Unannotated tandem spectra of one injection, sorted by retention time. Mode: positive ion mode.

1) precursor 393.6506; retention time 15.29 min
268.1480 <1.00>  269.1418 <0.35>  267.1342 <0.19>  199.0957 <0.13>  335.2166 <0.12>  309.1909 <0.09>  251.1506 <0.08>  134.1164 <0.07>  211.1671 <0.06>  283.1935 <0.06>  375.2814 <0.05>  323.1580 <0.04>  241.1851 <0.04>  213.1462 <0.04>.

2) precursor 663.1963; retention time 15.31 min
489.3423 <1.00>  405.2154 <0.37>  490.3161 <0.32>  551.2600 <0.21>  607.2776 <0.16>  406.2097 <0.09>  552.2816 <0.08>  495.2253 <0.07>  491.3565 <0.05>  496.2075 <0.04>  608.3501 <0.04>  467.4368 <0.03>.

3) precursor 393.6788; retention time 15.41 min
268.1245 <1.00>  269.1401 <0.37>  267.1719 <0.22>  335.1966 <0.16>  251.0948 <0.09>  375.2640 <0.08>  323.2811 <0.07>  199.0834 <0.07>  134.1255 <0.07>  211.1276 <0.06>  270.0940 <0.05>  227.2329 <0.05>  309.2124 <0.05>  173.0860 <0.05>.

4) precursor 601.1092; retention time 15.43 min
599.2343 <1.00>  349.1722 <0.69>  350.1703 <0.13>  545.3389 <0.09>  321.3336 <0.02>  459.2294 <0.02>  555.2349 <0.02>.

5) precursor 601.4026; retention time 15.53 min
599.2391 <1.00>  349.1840 <0.86>  459.3579 <0.16>  350.1549 <0.13>  545.4095 <0.06>  460.4226 <0.03>  559.1157 <0.02>  371.2529 <0.02>  541.4142 <0.02>  516.8687 <0.02>.

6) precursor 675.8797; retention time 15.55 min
641.0873 <1.00>  541.2593 <0.47>  419.2156 <0.33>  631.4276 <0.21>  537.1758 <0.14>  350.1525 <0.14>  323.1896 <0.13>  420.1741 <0.11>  617.4235 <0.10>  263.0897 <0.09>  659.8973 <0.09>  509.0320 <0.09>  547.5260 <0.08>  665.3088 <0.07>.

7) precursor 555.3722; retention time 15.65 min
511.2267 <1.00>  298.2866 <0.90>  371.1077 <0.63>  537.2762 <0.60>  539.3389 <0.48>  536.7095 <0.47>  299.2715 <0.38>  493.2226 <0.30>  553.6478 <0.29>  512.0908 <0.24>  493.4493 <0.24>  509.3754 <0.23>  510.0219 <0.21>  343.3030 <0.21>.

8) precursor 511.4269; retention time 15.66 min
495.2910 <1.00>  256.2418 <0.93>  327.1082 <0.84>  283.1770 <0.78>  493.2782 <0.73>  343.1337 <0.43>  467.1601 <0.40>  228.1558 <0.36>  465.2645 <0.30>  494.3448 <0.28>  379.2223 <0.23>  309.1700 <0.23>  509.2470 <0.23>  423.2025 <0.22>.

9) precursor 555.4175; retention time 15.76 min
298.2503 <1.00>  511.1911 <0.60>  327.1494 <0.30>  313.2213 <0.19>  536.2054 <0.17>  467.1278 <0.17>  536.5582 <0.17>  553.3220 <0.16>  283.1982 <0.15>  539.3251 <0.15>  311.2297 <0.14>  371.1991 <0.14>  539.0047 <0.13>  537.2798 <0.13>.

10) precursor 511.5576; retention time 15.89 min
283.1328 <1.00>  495.2776 <0.72>  467.2766 <0.64>  465.3335 <0.56>  256.2014 <0.40>  343.0513 <0.40>  303.0836 <0.37>  176.9826 <0.22>  423.1637 <0.20>  493.2435 <0.20>  379.0929 <0.18>  494.1835 <0.17>  493.5338 <0.17>  327.2159 <0.16>.

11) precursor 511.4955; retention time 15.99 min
327.1800 <1.00>  467.1680 <0.95>  371.1419 <0.52>  256.1472 <0.51>  283.0894 <0.50>  495.3499 <0.48>  465.2792 <0.47>  343.0402 <0.46>  344.2193 <0.43>  494.3615 <0.37>  493.3234 <0.36>  358.1157 <0.32>  449.3280 <0.26>  312.1469 <0.22>.

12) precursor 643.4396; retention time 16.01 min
475.1728 <1.00>  473.1653 <0.90>  599.2350 <0.69>  474.1490 <0.47>  624.4558 <0.26>  427.1609 <0.25>  623.5081 <0.23>  626.2688 <0.20>  476.2193 <0.20>  625.2054 <0.20>  597.5157 <0.19>  555.2030 <0.18>  600.1984 <0.17>  331.2371 <0.17>.

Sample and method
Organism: Fungi
Acquired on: amaZon X
Preparation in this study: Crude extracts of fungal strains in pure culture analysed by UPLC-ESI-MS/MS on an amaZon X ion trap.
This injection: setting: root endosphere isolate; material: crude extract of pure fungal culture; method: UPLC-ESI-MS/MS, amaZon X
Data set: Metabolomics-based chemotaxonomy of root endophytic fungi - UPLC-ESI-MS/MS dataset
Tags: Endophytes, Fungi
